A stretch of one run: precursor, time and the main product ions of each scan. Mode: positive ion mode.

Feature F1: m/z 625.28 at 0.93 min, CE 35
195.19 ... 7 | 324.30 ... 2 | 354.33 ... 2 | 363.43 ... 2 | 381.39 ... 8 | 382.32 ... 4 | 395.33 ... 19 | 396.16 ... 4 | 411.24 ... 4 | 413.26 ... 55 | 414.39 ... 15 | 450.19 ... 5 | 575.39 ... 2 | 593.40 ... 19 | 594.48 ... 3 | 607.30 ... 100 | 608.42 ... 36 | 609.47 ... 3

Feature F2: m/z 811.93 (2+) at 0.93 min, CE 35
308.34 ... 4 | 666.15 ... 13 | 667.18 ... 4 | 680.11 ... 53 | 681.05 ... 16 | 722.65 ... 16 | 723.57 ... 5 | 727.60 ... 4 | 736.65 ... 100 | 737.61 ... 27 | 787.92 ... 12 | 788.56 ... 12 | 793.18 ... 8 | 794.09 ... 8 | 994.39 ... 5 | 1065.49 ... 9 | 1066.52 ... 4 | 1164.64 ... 18 | 1165.63 ... 10 | 1166.57 ... 4 | 1221.62 ... 9 | 1222.66 ... 7

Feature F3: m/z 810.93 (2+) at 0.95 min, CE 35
308.32 ... 4 | 666.07 ... 17 | 680.07 ... 66 | 681.13 ... 13 | 722.66 ... 15 | 723.44 ... 4 | 727.70 ... 7 | 728.59 ... 4 | 736.65 ... 100 | 737.50 ... 16 | 738.21 ... 4 | 787.89 ... 9 | 788.59 ... 15 | 793.18 ... 6 | 994.66 ... 7 | 1065.51 ... 13 | 1066.51 ... 6 | 1164.59 ... 22 | 1165.70 ... 14 | 1166.65 ... 5 | 1221.52 ... 10 | 1222.64 ... 6

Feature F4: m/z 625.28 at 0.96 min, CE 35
195.18 ... 3 | 324.29 ... 3 | 363.50 ... 4 | 381.27 ... 9 | 395.39 ... 13 | 396.37 ... 6 | 411.32 ... 4 | 412.53 ... 3 | 413.24 ... 54 | 414.31 ... 12 | 436.26 ... 3 | 593.27 ... 22 | 594.24 ... 3 | 607.36 ... 100 | 608.36 ... 25 | 609.42 ... 3

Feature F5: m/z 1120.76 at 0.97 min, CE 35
486.34 ... 5 | 519.09 ... 3 | 570.39 ... 6 | 571.39 ... 3 | 607.14 ... 3 | 648.39 ... 12 | 665.38 ... 41 | 666.37 ... 44 | 667.21 ... 6 | 860.50 ... 5 | 893.44 ... 17 | 894.52 ... 3 | 948.57 ... 3 | 971.71 ... 6 | 1043.83 ... 9 | 1044.53 ... 47 | 1074.74 ... 4 | 1084.22 ... 10 | 1085.00 ... 15 | 1093.92 ... 8 | 1101.34 ... 17 | 1102.53 ... 100

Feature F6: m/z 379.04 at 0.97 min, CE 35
310.00 ... 100 | 311.05 ... 13 | 312.04 ... 27

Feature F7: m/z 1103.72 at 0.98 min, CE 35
357.25 ... 4 | 485.46 ... 18 | 486.36 ... 11 | 514.36 ... 4 | 607.20 ... 9 | 632.48 ... 6 | 647.33 ... 20 | 648.46 ... 6 | 665.27 ... 100 | 666.29 ... 31 | 667.24 ... 9 | 745.66 ... 6 | 746.51 ... 3 | 834.24 ... 7 | 891.36 ... 6 | 892.34 ... 18 | 893.52 ... 8 | 1043.52 ... 42 | 1044.58 ... 21 | 1045.58 ... 6 | 1083.71 ... 15 | 1084.68 ... 12

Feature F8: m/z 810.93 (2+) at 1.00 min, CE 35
665.86 ... 16 | 666.57 ... 17 | 679.87 ... 59 | 680.56 ... 44 | 722.67 ... 20 | 723.57 ... 9 | 727.75 ... 9 | 728.68 ... 6 | 736.36 ... 100 | 737.06 ... 89 | 738.00 ... 7 | 788.17 ... 20 | 789.10 ... 7 | 793.14 ... 12 | 994.56 ... 7 | 1065.62 ... 14 | 1066.64 ... 6 | 1164.60 ... 25 | 1165.55 ... 17 | 1166.65 ... 7 | 1221.60 ... 15 | 1222.68 ... 7

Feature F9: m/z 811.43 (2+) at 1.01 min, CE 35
665.83 ... 12 | 666.62 ... 17 | 680.13 ... 100 | 681.22 ... 12 | 722.64 ... 27 | 723.75 ... 6 | 727.73 ... 6 | 736.40 ... 92 | 737.12 ... 82 | 738.07 ... 9 | 787.90 ... 14 | 788.63 ... 13 | 793.17 ... 10 | 794.08 ... 5 | 994.53 ... 7 | 995.54 ... 5 | 1065.46 ... 9 | 1066.50 ... 7 | 1164.54 ... 24 | 1165.63 ... 20 | 1221.62 ... 16 | 1222.67 ... 7

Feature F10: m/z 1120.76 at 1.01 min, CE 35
482.97 ... 9 | 487.27 ... 4 | 570.27 ... 5 | 607.36 ... 4 | 608.61 ... 5 | 647.44 ... 8 | 648.62 ... 10 | 665.18 ... 38 | 666.38 ... 88 | 667.49 ... 7 | 859.45 ... 8 | 860.61 ... 4 | 879.57 ... 3 | 892.69 ... 7 | 893.52 ... 16 | 914.39 ... 3 | 1044.57 ... 40 | 1084.70 ... 29 | 1085.63 ... 8 | 1101.28 ... 21 | 1102.50 ... 100 | 1103.79 ... 6

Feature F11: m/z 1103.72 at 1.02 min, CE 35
485.36 ... 13 | 486.40 ... 11 | 487.37 ... 5 | 536.10 ... 6 | 607.42 ... 7 | 608.37 ... 5 | 632.49 ... 7 | 647.39 ... 20 | 648.48 ... 12 | 665.30 ... 100 | 666.39 ... 43 | 667.30 ... 6 | 745.44 ... 5 | 834.32 ... 7 | 892.42 ... 21 | 893.65 ... 8 | 1043.51 ... 45 | 1044.52 ... 19 | 1045.54 ... 5 | 1083.68 ... 20 | 1084.63 ... 16 | 1085.68 ... 8

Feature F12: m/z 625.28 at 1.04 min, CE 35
195.14 ... 3 | 290.15 ... 3 | 332.07 ... 2 | 354.24 ... 4 | 363.39 ... 2 | 364.36 ... 4 | 381.39 ... 6 | 394.83 ... 3 | 395.43 ... 10 | 396.36 ... 4 | 411.32 ... 6 | 412.40 ... 3 | 413.28 ... 59 | 414.25 ... 15 | 436.30 ... 2 | 448.35 ... 7 | 450.19 ... 3 | 593.25 ... 14 | 594.24 ... 7 | 607.29 ... 100 | 608.39 ... 34 | 609.38 ... 5

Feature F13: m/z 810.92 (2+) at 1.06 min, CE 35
665.88 ... 10 | 666.56 ... 8 | 671.60 ... 3 | 679.85 ... 33 | 680.56 ... 33 | 681.39 ... 3 | 722.64 ... 15 | 723.61 ... 5 | 728.08 ... 7 | 736.64 ... 100 | 737.68 ... 22 | 788.29 ... 13 | 793.22 ... 7 | 794.04 ... 4 | 994.59 ... 4 | 1065.60 ... 10 | 1066.60 ... 5 | 1164.61 ... 20 | 1165.64 ... 11 | 1166.64 ... 4 | 1221.57 ... 8 | 1222.65 ... 5

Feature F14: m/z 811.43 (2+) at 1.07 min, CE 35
666.13 ... 28 | 667.22 ... 6 | 679.85 ... 54 | 680.63 ... 54 | 722.73 ... 20 | 723.45 ... 5 | 727.65 ... 9 | 736.35 ... 100 | 737.09 ... 93 | 737.94 ... 9 | 788.13 ... 29 | 789.05 ... 14 | 793.25 ... 13 | 794.03 ... 7 | 994.49 ... 7 | 1065.62 ... 13 | 1066.61 ... 9 | 1164.63 ... 30 | 1165.58 ... 14 | 1166.58 ... 6 | 1221.61 ... 10 | 1222.64 ... 11

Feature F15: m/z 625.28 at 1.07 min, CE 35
195.17 ... 4 | 324.55 ... 2 | 353.24 ... 2 | 363.22 ... 4 | 381.19 ... 6 | 395.21 ... 23 | 396.52 ... 2 | 411.57 ... 5 | 413.25 ... 53 | 414.37 ... 15 | 436.34 ... 3 | 591.48 ... 3 | 593.48 ... 16 | 594.48 ... 9 | 607.33 ... 100 | 608.43 ... 41 | 609.38 ... 2

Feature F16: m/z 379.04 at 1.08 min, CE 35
309.94 ... 100 | 311.00 ... 15 | 311.96 ... 30

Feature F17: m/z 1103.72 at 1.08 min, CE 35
339.10 ... 8 | 391.41 ... 4 | 485.30 ... 18 | 486.38 ... 13 | 504.26 ... 10 | 536.15 ... 5 | 607.20 ... 7 | 608.43 ... 5 | 647.39 ... 18 | 665.33 ... 100 | 666.30 ... 44 | 667.25 ... 10 | 834.26 ... 7 | 891.66 ... 13 | 892.58 ... 14 | 893.40 ... 8 | 1043.31 ... 26 | 1044.39 ... 23 | 1045.61 ... 10 | 1083.59 ... 20 | 1084.71 ... 11 | 1085.75 ... 6

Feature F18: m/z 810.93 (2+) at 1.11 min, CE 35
666.12 ... 33 | 667.07 ... 9 | 680.11 ... 96 | 680.91 ... 21 | 681.53 ... 6 | 722.42 ... 12 | 723.14 ... 15 | 727.62 ... 12 | 736.38 ... 97 | 737.09 ... 100 | 738.11 ... 13 | 788.08 ... 32 | 789.18 ... 10 | 792.81 ... 8 | 793.76 ... 14 | 994.41 ... 9 | 1065.57 ... 16 | 1066.54 ... 7 | 1164.61 ... 38 | 1165.62 ... 19 | 1221.58 ... 14 | 1222.64 ... 10

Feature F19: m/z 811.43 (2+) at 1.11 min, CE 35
666.12 ... 17 | 667.10 ... 5 | 680.10 ... 51 | 681.14 ... 15 | 722.68 ... 18 | 723.81 ... 4 | 727.37 ... 4 | 728.16 ... 5 | 736.65 ... 100 | 737.58 ... 18 | 787.91 ... 11 | 788.65 ... 10 | 793.18 ... 8 | 793.96 ... 4 | 994.47 ... 3 | 1065.63 ... 8 | 1066.53 ... 3 | 1164.55 ... 16 | 1165.62 ... 12 | 1166.72 ... 6 | 1221.66 ... 8 | 1222.72 ... 6

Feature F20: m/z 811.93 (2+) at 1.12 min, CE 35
665.83 ... 9 | 666.48 ... 3 | 680.12 ... 58 | 681.14 ... 14 | 722.64 ... 12 | 723.53 ... 4 | 727.78 ... 6 | 736.63 ... 100 | 737.59 ... 16 | 787.85 ... 7 | 788.70 ... 9 | 793.23 ... 6 | 794.05 ... 4 | 994.54 ... 4 | 995.49 ... 3 | 1065.47 ... 5 | 1066.44 ... 6 | 1164.58 ... 15 | 1165.61 ... 11 | 1166.67 ... 3 | 1221.56 ... 7 | 1222.64 ... 5

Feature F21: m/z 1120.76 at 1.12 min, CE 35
309.01 ... 2 | 649.24 ... 2 | 665.33 ... 28 | 666.45 ... 43 | 667.17 ... 2 | 860.57 ... 5 | 892.62 ... 4 | 893.52 ... 2 | 964.68 ... 3 | 972.17 ... 4 | 1043.73 ... 9 | 1044.74 ... 16 | 1045.61 ... 5 | 1070.88 ... 5 | 1073.80 ... 4 | 1084.48 ... 21 | 1085.54 ... 3 | 1093.62 ... 3 | 1101.59 ... 24 | 1102.60 ... 100 | 1103.73 ... 7

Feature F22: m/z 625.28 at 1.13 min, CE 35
195.20 ... 3 | 324.27 ... 2 | 381.37 ... 5 | 395.26 ... 15 | 396.36 ... 5 | 411.40 ... 8 | 413.28 ... 56 | 414.35 ... 14 | 591.71 ... 2 | 593.39 ... 13 | 594.41 ... 4 | 607.34 ... 100 | 608.38 ... 28 | 609.34 ... 2

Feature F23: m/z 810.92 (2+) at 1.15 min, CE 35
666.18 ... 18 | 667.12 ... 5 | 680.10 ... 56 | 681.09 ... 14 | 722.62 ... 14 | 727.74 ... 7 | 728.58 ... 4 | 736.64 ... 100 | 737.57 ... 20 | 780.49 ... 3 | 788.12 ... 18 | 788.95 ... 3 | 793.25 ... 6 | 794.18 ... 4 | 994.60 ... 5 | 1065.57 ... 8 | 1066.57 ... 5 | 1164.55 ... 21 | 1165.59 ... 10 | 1166.69 ... 3 | 1221.55 ... 8 | 1222.55 ... 7

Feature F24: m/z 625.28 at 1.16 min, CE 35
195.08 ... 6 | 363.67 ... 3 | 364.52 ... 2 | 381.26 ... 7 | 382.30 ... 3 | 395.32 ... 15 | 396.31 ... 3 | 411.28 ... 5 | 413.26 ... 60 | 414.44 ... 11 | 450.30 ... 2 | 575.35 ... 2 | 593.28 ... 12 | 594.26 ... 4 | 607.29 ... 100 | 608.40 ... 31 | 609.53 ... 4

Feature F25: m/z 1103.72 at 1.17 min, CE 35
339.17 ... 4 | 485.38 ... 14 | 486.32 ... 15 | 598.16 ... 4 | 607.29 ... 9 | 608.36 ... 4 | 647.53 ... 27 | 648.70 ... 8 | 665.36 ... 100 | 666.38 ... 34 | 667.37 ... 9 | 668.34 ... 4 | 745.73 ... 6 | 859.47 ... 4 | 892.36 ... 18 | 893.33 ... 5 | 1043.45 ... 35 | 1044.51 ... 19 | 1045.59 ... 9 | 1083.65 ... 22 | 1084.72 ... 15 | 1085.64 ... 6

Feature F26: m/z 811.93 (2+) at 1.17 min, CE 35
308.34 ... 3 | 666.18 ... 16 | 667.26 ... 3 | 680.11 ... 48 | 680.93 ... 9 | 722.70 ... 13 | 723.66 ... 3 | 727.75 ... 6 | 736.67 ... 100 | 737.71 ... 16 | 788.21 ... 19 | 789.21 ... 3 | 793.21 ... 10 | 794.18 ... 3 | 994.45 ... 4 | 1065.57 ... 9 | 1066.60 ... 4 | 1164.55 ... 16 | 1165.58 ... 10 | 1166.64 ... 4 | 1221.60 ... 7 | 1222.58 ... 5

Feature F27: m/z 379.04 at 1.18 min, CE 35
310.01 ... 100 | 311.07 ... 12 | 311.98 ... 28

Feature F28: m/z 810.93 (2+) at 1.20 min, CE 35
308.26 ... 3 | 666.13 ... 12 | 667.07 ... 3 | 680.05 ... 65 | 680.91 ... 13 | 722.68 ... 14 | 727.27 ... 3 | 728.10 ... 5 | 736.61 ... 100 | 737.58 ... 23 | 787.92 ... 13 | 788.58 ... 10 | 793.34 ... 8 | 794.19 ... 4 | 994.74 ... 5 | 1065.52 ... 8 | 1066.63 ... 8 | 1164.50 ... 17 | 1165.67 ... 13 | 1166.89 ... 3 | 1221.58 ... 8 | 1222.67 ... 6

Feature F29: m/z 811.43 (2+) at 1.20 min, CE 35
308.24 ... 2 | 666.07 ... 13 | 666.98 ... 3 | 680.14 ... 57 | 681.09 ... 10 | 722.60 ... 13 | 723.69 ... 4 | 727.83 ... 4 | 736.67 ... 100 | 737.63 ... 18 | 787.82 ... 7 | 788.61 ... 11 | 793.25 ... 8 | 794.17 ... 4 | 994.50 ... 4 | 1065.52 ... 8 | 1066.54 ... 4 | 1164.55 ... 17 | 1165.67 ... 11 | 1166.71 ... 4 | 1221.71 ... 8 | 1222.64 ... 5

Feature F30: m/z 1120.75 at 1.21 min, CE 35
570.82 ... 5 | 599.16 ... 4 | 647.30 ... 5 | 648.28 ... 6 | 665.55 ... 51 | 666.41 ... 48 | 667.39 ... 17 | 835.30 ... 4 | 892.76 ... 17 | 893.53 ... 6 | 915.87 ... 4 | 930.18 ... 3 | 988.68 ... 4 | 1015.70 ... 6 | 1043.03 ... 3 | 1044.40 ... 31 | 1084.85 ... 17 | 1085.76 ... 4 | 1093.60 ... 6 | 1094.89 ... 4 | 1101.83 ... 42 | 1102.58 ... 100

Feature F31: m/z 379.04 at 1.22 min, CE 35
310.03 ... 100 | 311.05 ... 14 | 312.02 ... 27

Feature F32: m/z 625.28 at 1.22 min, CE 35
195.32 ... 5 | 381.32 ... 7 | 382.31 ... 3 | 385.29 ... 2 | 395.30 ... 17 | 396.19 ... 5 | 411.33 ... 4 | 413.22 ... 60 | 414.32 ... 14 | 448.37 ... 4 | 450.59 ... 2 | 561.05 ... 2 | 593.28 ... 11 | 594.23 ... 6 | 607.27 ... 100 | 608.36 ... 40

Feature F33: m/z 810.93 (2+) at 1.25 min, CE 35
308.21 ... 5 | 665.82 ... 16 | 666.54 ... 20 | 679.83 ... 66 | 680.58 ... 56 | 681.62 ... 11 | 722.67 ... 24 | 727.72 ... 9 | 736.37 ... 97 | 737.10 ... 100 | 738.10 ... 10 | 788.11 ... 27 | 788.95 ... 8 | 793.31 ... 14 | 793.94 ... 5 | 994.51 ... 6 | 1065.55 ... 12 | 1066.61 ... 11 | 1164.54 ... 29 | 1165.50 ... 18 | 1221.63 ... 16 | 1222.73 ... 8

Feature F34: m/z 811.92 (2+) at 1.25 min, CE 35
665.89 ... 8 | 666.51 ... 8 | 679.79 ... 28 | 680.40 ... 24 | 681.01 ... 13 | 722.64 ... 12 | 727.65 ... 6 | 736.64 ... 100 | 737.64 ... 21 | 788.05 ... 12 | 788.85 ... 7 | 793.21 ... 8 | 794.15 ... 5 | 994.46 ... 4 | 995.47 ... 3 | 1065.53 ... 7 | 1066.58 ... 5 | 1164.61 ... 17 | 1165.62 ... 9 | 1166.63 ... 4 | 1221.59 ... 8 | 1222.59 ... 4

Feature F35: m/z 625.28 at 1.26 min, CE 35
195.18 ... 8 | 321.38 ... 5 | 322.40 ... 5 | 353.35 ... 3 | 354.44 ... 2 | 379.46 ... 2 | 381.35 ... 17 | 382.32 ... 5 | 395.37 ... 21 | 396.31 ... 5 | 411.35 ... 5 | 413.30 ... 65 | 414.36 ... 10 | 422.07 ... 3 | 436.41 ... 2 | 448.28 ... 3 | 450.33 ... 3 | 593.33 ... 18 | 594.43 ... 7 | 607.39 ... 100 | 608.39 ... 54 | 609.21 ... 4

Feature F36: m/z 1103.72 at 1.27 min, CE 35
339.25 ... 5 | 485.27 ... 11 | 486.29 ... 13 | 504.30 ... 5 | 514.41 ... 4 | 607.50 ... 11 | 632.50 ... 4 | 647.41 ... 18 | 648.37 ... 6 | 665.29 ... 100 | 666.32 ... 39 | 667.41 ... 13 | 834.51 ... 6 | 859.59 ... 4 | 875.62 ... 5 | 892.34 ... 12 | 893.38 ... 6 | 1043.38 ... 30 | 1044.52 ... 28 | 1045.63 ... 7 | 1083.58 ... 24 | 1084.67 ... 13

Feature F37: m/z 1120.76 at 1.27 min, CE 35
486.49 ... 7 | 602.72 ... 6 | 609.48 ... 11 | 648.47 ... 31 | 665.16 ... 51 | 666.18 ... 80 | 785.76 ... 10 | 860.56 ... 14 | 872.43 ... 6 | 879.53 ... 7 | 893.34 ... 26 | 894.70 ... 6 | 1035.30 ... 9 | 1043.61 ... 12 | 1044.59 ... 71 | 1077.83 ... 12 | 1084.63 ... 38 | 1085.59 ... 14 | 1093.50 ... 29 | 1101.39 ... 36 | 1102.60 ... 100 | 1103.81 ... 17

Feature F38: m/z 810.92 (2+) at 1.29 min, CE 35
308.28 ... 4 | 666.14 ... 17 | 666.94 ... 4 | 680.10 ... 66 | 681.00 ... 18 | 722.80 ... 21 | 727.64 ... 8 | 736.65 ... 100 | 737.58 ... 25 | 787.86 ... 9 | 788.59 ... 10 | 793.29 ... 6 | 794.07 ... 4 | 994.51 ... 5 | 995.60 ... 3 | 1065.58 ... 9 | 1066.55 ... 5 | 1164.52 ... 24 | 1165.57 ... 12 | 1166.67 ... 4 | 1221.66 ... 10 | 1222.72 ... 6

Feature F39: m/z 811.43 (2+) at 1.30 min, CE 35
666.09 ... 16 | 667.12 ... 4 | 679.85 ... 38 | 680.45 ... 24 | 681.10 ... 10 | 722.68 ... 20 | 723.55 ... 3 | 727.54 ... 4 | 728.15 ... 5 | 736.60 ... 100 | 737.57 ... 20 | 787.96 ... 11 | 788.59 ... 10 | 793.59 ... 6 | 994.52 ... 5 | 1065.48 ... 8 | 1066.50 ... 6 | 1164.56 ... 23 | 1165.60 ... 10 | 1166.60 ... 4 | 1221.64 ... 8 | 1222.67 ... 5

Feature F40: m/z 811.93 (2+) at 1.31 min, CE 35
308.22 ... 2 | 421.28 ... 3 | 666.08 ... 12 | 667.14 ... 3 | 680.06 ... 43 | 681.03 ... 13 | 722.68 ... 14 | 723.56 ... 3 | 727.84 ... 3 | 736.66 ... 100 | 737.60 ... 19 | 788.15 ... 14 | 788.97 ... 3 | 793.21 ... 8 | 994.55 ... 4 | 1065.51 ... 6 | 1066.46 ... 4 | 1164.59 ... 16 | 1165.61 ... 10 | 1166.71 ... 3 | 1221.73 ... 7 | 1222.65 ... 4

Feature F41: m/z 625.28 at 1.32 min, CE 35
195.22 ... 6 | 292.36 ... 3 | 363.26 ... 3 | 381.18 ... 5 | 395.29 ... 15 | 396.30 ... 3 | 411.32 ... 6 | 412.20 ... 4 | 413.27 ... 47 | 414.35 ... 14 | 450.06 ... 2 | 593.36 ... 14 | 594.48 ... 5 | 607.33 ... 100 | 608.36 ... 35 | 609.43 ... 4

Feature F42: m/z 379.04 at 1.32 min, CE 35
309.96 ... 100 | 311.12 ... 15 | 312.01 ... 25

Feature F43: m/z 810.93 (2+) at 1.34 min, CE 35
308.34 ... 4 | 666.21 ... 12 | 671.99 ... 3 | 679.24 ... 3 | 680.08 ... 43 | 681.08 ... 10 | 722.62 ... 12 | 723.52 ... 5 | 736.56 ... 100 | 737.56 ... 14 | 788.19 ... 18 | 789.19 ... 5 | 792.86 ... 3 | 793.81 ... 6 | 994.46 ... 6 | 1065.61 ... 8 | 1066.58 ... 5 | 1164.60 ... 15 | 1165.51 ... 7 | 1166.42 ... 5 | 1221.60 ... 7 | 1222.57 ... 7

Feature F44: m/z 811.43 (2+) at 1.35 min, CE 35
308.27 ... 3 | 456.29 ... 3 | 666.09 ... 14 | 667.04 ... 4 | 680.07 ... 56 | 681.02 ... 13 | 722.62 ... 17 | 727.58 ... 4 | 728.39 ... 4 | 736.63 ... 100 | 737.66 ... 13 | 788.11 ... 13 | 789.03 ... 4 | 793.18 ... 9 | 994.50 ... 5 | 1065.56 ... 8 | 1066.57 ... 4 | 1164.59 ... 19 | 1165.59 ... 11 | 1166.76 ... 4 | 1221.65 ... 11 | 1222.70 ... 4

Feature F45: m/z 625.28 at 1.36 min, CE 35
195.14 ... 4 | 224.26 ... 2 | 318.23 ... 3 | 349.17 ... 3 | 353.23 ... 2 | 363.40 ... 4 | 381.35 ... 8 | 395.38 ... 16 | 396.41 ... 8 | 411.45 ... 6 | 413.23 ... 56 | 414.22 ... 11 | 450.37 ... 2 | 593.34 ... 17 | 594.33 ... 7 | 607.32 ... 100 | 608.26 ... 32 | 609.30 ... 4

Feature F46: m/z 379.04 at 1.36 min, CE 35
310.01 ... 100 | 311.10 ... 14 | 312.07 ... 23

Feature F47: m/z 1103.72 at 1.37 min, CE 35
339.21 ... 7 | 485.32 ... 16 | 486.37 ... 12 | 607.27 ... 15 | 608.56 ... 6 | 632.39 ... 6 | 647.41 ... 16 | 648.38 ... 12 | 665.34 ... 100 | 666.31 ... 37 | 667.48 ... 12 | 834.37 ... 6 | 859.38 ... 5 | 891.38 ... 8 | 892.42 ... 14 | 893.61 ... 7 | 1043.47 ... 34 | 1044.70 ... 20 | 1045.61 ... 6 | 1083.67 ... 15 | 1084.61 ... 11 | 1085.46 ... 6

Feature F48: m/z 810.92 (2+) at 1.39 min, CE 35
665.94 ... 13 | 666.66 ... 15 | 680.10 ... 100 | 681.14 ... 20 | 722.66 ... 29 | 727.77 ... 10 | 736.37 ... 85 | 737.10 ... 90 | 737.97 ... 7 | 788.15 ... 29 | 789.07 ... 6 | 793.03 ... 6 | 793.74 ... 12 | 994.53 ... 6 | 995.50 ... 4 | 1065.50 ... 11 | 1066.53 ... 7 | 1164.57 ... 30 | 1165.58 ... 21 | 1166.70 ... 7 | 1221.53 ... 14 | 1222.54 ... 10

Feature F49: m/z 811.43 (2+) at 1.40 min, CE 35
538.42 ... 2 | 666.12 ... 13 | 667.15 ... 3 | 680.06 ... 47 | 681.08 ... 14 | 722.72 ... 14 | 723.64 ... 3 | 728.24 ... 3 | 736.64 ... 100 | 737.63 ... 21 | 788.14 ... 12 | 793.23 ... 6 | 794.18 ... 2 | 994.50 ... 3 | 995.56 ... 3 | 1065.53 ... 7 | 1066.60 ... 4 | 1164.57 ... 17 | 1165.58 ... 12 | 1166.60 ... 4 | 1221.67 ... 8 | 1222.59 ... 5

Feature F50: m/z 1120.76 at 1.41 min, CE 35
487.25 ... 3 | 571.24 ... 9 | 608.45 ... 7 | 648.79 ... 3 | 665.47 ... 48 | 666.43 ... 27 | 834.31 ... 6 | 879.67 ... 5 | 892.66 ... 9 | 893.43 ... 6 | 894.70 ... 5 | 922.50 ... 4 | 949.84 ... 3 | 964.59 ... 4 | 989.92 ... 3 | 1044.48 ... 56 | 1045.76 ... 15 | 1084.76 ... 24 | 1093.52 ... 9 | 1101.83 ... 19 | 1102.65 ... 100 | 1103.53 ... 5

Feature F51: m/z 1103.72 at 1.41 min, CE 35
485.47 ... 14 | 504.32 ... 6 | 536.31 ... 6 | 607.41 ... 11 | 608.47 ... 11 | 632.43 ... 5 | 633.42 ... 6 | 647.37 ... 24 | 648.41 ... 10 | 665.30 ... 100 | 666.36 ... 31 | 667.46 ... 13 | 859.56 ... 6 | 892.42 ... 20 | 893.43 ... 7 | 989.62 ... 5 | 1043.44 ... 35 | 1044.43 ... 29 | 1045.53 ... 8 | 1083.68 ... 31 | 1084.78 ... 16 | 1085.96 ... 9

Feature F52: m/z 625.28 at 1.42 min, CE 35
195.09 ... 5 | 324.23 ... 3 | 363.42 ... 3 | 366.24 ... 3 | 381.25 ... 9 | 382.20 ... 3 | 395.43 ... 18 | 411.18 ... 6 | 412.25 ... 6 | 413.25 ... 56 | 414.22 ... 10 | 448.34 ... 3 | 450.29 ... 5 | 593.27 ... 18 | 594.29 ... 7 | 607.35 ... 100 | 608.42 ... 38

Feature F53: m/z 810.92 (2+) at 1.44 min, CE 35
308.29 ... 4 | 666.15 ... 17 | 666.99 ... 4 | 680.09 ... 61 | 681.07 ... 9 | 722.63 ... 17 | 723.52 ... 4 | 727.55 ... 4 | 736.61 ... 100 | 737.59 ... 22 | 788.17 ... 15 | 788.92 ... 4 | 793.44 ... 6 | 794.24 ... 4 | 994.44 ... 6 | 1065.47 ... 9 | 1066.54 ... 6 | 1164.62 ... 21 | 1165.60 ... 9 | 1166.68 ... 5 | 1221.57 ... 10 | 1222.52 ... 5

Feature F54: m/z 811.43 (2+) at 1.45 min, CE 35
308.26 ... 2 | 666.18 ... 14 | 680.12 ... 54 | 681.11 ... 10 | 722.71 ... 13 | 723.69 ... 4 | 727.70 ... 4 | 728.72 ... 3 | 736.66 ... 100 | 737.62 ... 21 | 788.16 ... 16 | 789.17 ... 5 | 793.24 ... 5 | 794.03 ... 5 | 994.68 ... 4 | 1065.47 ... 7 | 1066.51 ... 5 | 1164.60 ... 17 | 1165.62 ... 9 | 1166.70 ... 5 | 1221.67 ... 7 | 1222.64 ... 4

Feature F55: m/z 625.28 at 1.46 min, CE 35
272.30 ... 2 | 322.24 ... 5 | 381.32 ... 8 | 382.32 ... 5 | 395.38 ... 20 | 396.30 ... 9 | 411.39 ... 7 | 413.28 ... 58 | 414.32 ... 10 | 451.41 ... 2 | 593.33 ... 20 | 594.36 ... 4 | 607.35 ... 100 | 608.35 ... 48 | 609.25 ... 2

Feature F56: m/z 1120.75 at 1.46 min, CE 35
570.84 ... 4 | 647.46 ... 5 | 648.22 ... 4 | 652.15 ... 4 | 665.37 ... 40 | 666.51 ... 53 | 667.80 ... 5 | 817.96 ... 3 | 835.48 ... 4 | 878.81 ... 3 | 879.70 ... 4 | 893.39 ... 7 | 948.76 ... 7 | 981.57 ... 9 | 1043.40 ... 3 | 1044.44 ... 53 | 1063.99 ... 3 | 1084.59 ... 9 | 1085.82 ... 5 | 1101.45 ... 8 | 1102.53 ... 100 | 1103.72 ... 3

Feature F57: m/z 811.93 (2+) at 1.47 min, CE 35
665.89 ... 16 | 666.65 ... 11 | 680.16 ... 82 | 681.12 ... 11 | 722.37 ... 10 | 723.06 ... 13 | 727.62 ... 7 | 736.39 ... 86 | 737.11 ... 100 | 788.11 ... 26 | 789.20 ... 6 | 792.77 ... 5 | 793.59 ... 10 | 794.48 ... 7 | 995.52 ... 5 | 1065.56 ... 8 | 1066.49 ... 6 | 1164.63 ... 31 | 1165.69 ... 18 | 1166.77 ... 6 | 1221.58 ... 10 | 1222.57 ... 9

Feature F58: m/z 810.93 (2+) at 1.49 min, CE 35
666.14 ... 28 | 680.10 ... 100 | 681.05 ... 19 | 722.69 ... 23 | 723.38 ... 6 | 728.02 ... 6 | 736.38 ... 95 | 737.13 ... 93 | 738.03 ... 11 | 788.20 ... 21 | 789.11 ... 10 | 793.18 ... 14 | 794.18 ... 7 | 994.52 ... 10 | 995.53 ... 7 | 1065.51 ... 15 | 1066.58 ... 9 | 1164.62 ... 26 | 1165.65 ... 20 | 1166.60 ... 5 | 1221.59 ... 11 | 1222.68 ... 11

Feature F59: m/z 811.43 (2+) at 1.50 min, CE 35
666.11 ... 14 | 666.89 ... 4 | 680.13 ... 53 | 680.94 ... 10 | 681.55 ... 3 | 722.68 ... 15 | 723.54 ... 3 | 727.65 ... 3 | 736.63 ... 100 | 737.58 ... 30 | 787.92 ... 8 | 788.65 ... 10 | 793.35 ... 8 | 794.14 ... 4 | 994.47 ... 5 | 1065.57 ... 9 | 1066.59 ... 4 | 1164.61 ... 21 | 1165.59 ... 10 | 1166.61 ... 3 | 1221.59 ... 8 | 1222.60 ... 5

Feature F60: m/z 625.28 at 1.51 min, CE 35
195.11 ... 4 | 231.21 ... 3 | 276.18 ... 2 | 381.33 ... 11 | 382.35 ... 2 | 395.25 ... 18 | 411.47 ... 3 | 413.30 ... 46 | 414.31 ... 12 | 448.30 ... 5 | 450.41 ... 4 | 576.42 ... 2 | 593.32 ... 17 | 594.43 ... 10 | 607.32 ... 100 | 608.47 ... 33

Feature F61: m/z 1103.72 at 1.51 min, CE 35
339.18 ... 6 | 485.33 ... 12 | 486.27 ... 13 | 504.43 ... 4 | 607.40 ... 7 | 608.50 ... 5 | 632.39 ... 8 | 647.28 ... 23 | 648.35 ... 5 | 665.37 ... 100 | 666.35 ... 32 | 667.49 ... 11 | 745.54 ... 4 | 891.84 ... 7 | 892.54 ... 15 | 893.33 ... 6 | 1043.46 ... 41 | 1044.49 ... 22 | 1045.44 ... 7 | 1083.63 ... 15 | 1084.57 ... 13 | 1085.59 ... 5

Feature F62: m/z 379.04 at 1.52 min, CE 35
309.99 ... 100 | 311.12 ... 15 | 312.06 ... 26

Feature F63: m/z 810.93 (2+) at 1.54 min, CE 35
665.81 ... 9 | 666.65 ... 12 | 680.07 ... 61 | 681.00 ... 12 | 722.46 ... 10 | 723.25 ... 7 | 727.72 ... 5 | 736.64 ... 100 | 737.65 ... 18 | 787.77 ... 9 | 788.44 ... 11 | 789.19 ... 4 | 793.27 ... 7 | 794.27 ... 4 | 994.43 ... 8 | 1065.60 ... 10 | 1066.55 ... 6 | 1164.61 ... 18 | 1165.60 ... 14 | 1166.61 ... 4 | 1221.61 ... 9 | 1222.62 ... 6

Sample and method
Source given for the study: Glycine max
Instrument: LTQ-FT (Thermo Fisher Scientific)
Sample: cultivar: Kamogawashichiri; tissue: green seed; organism: Glycine max
Dataset: Comparison of seed metabolites among soybean varieties
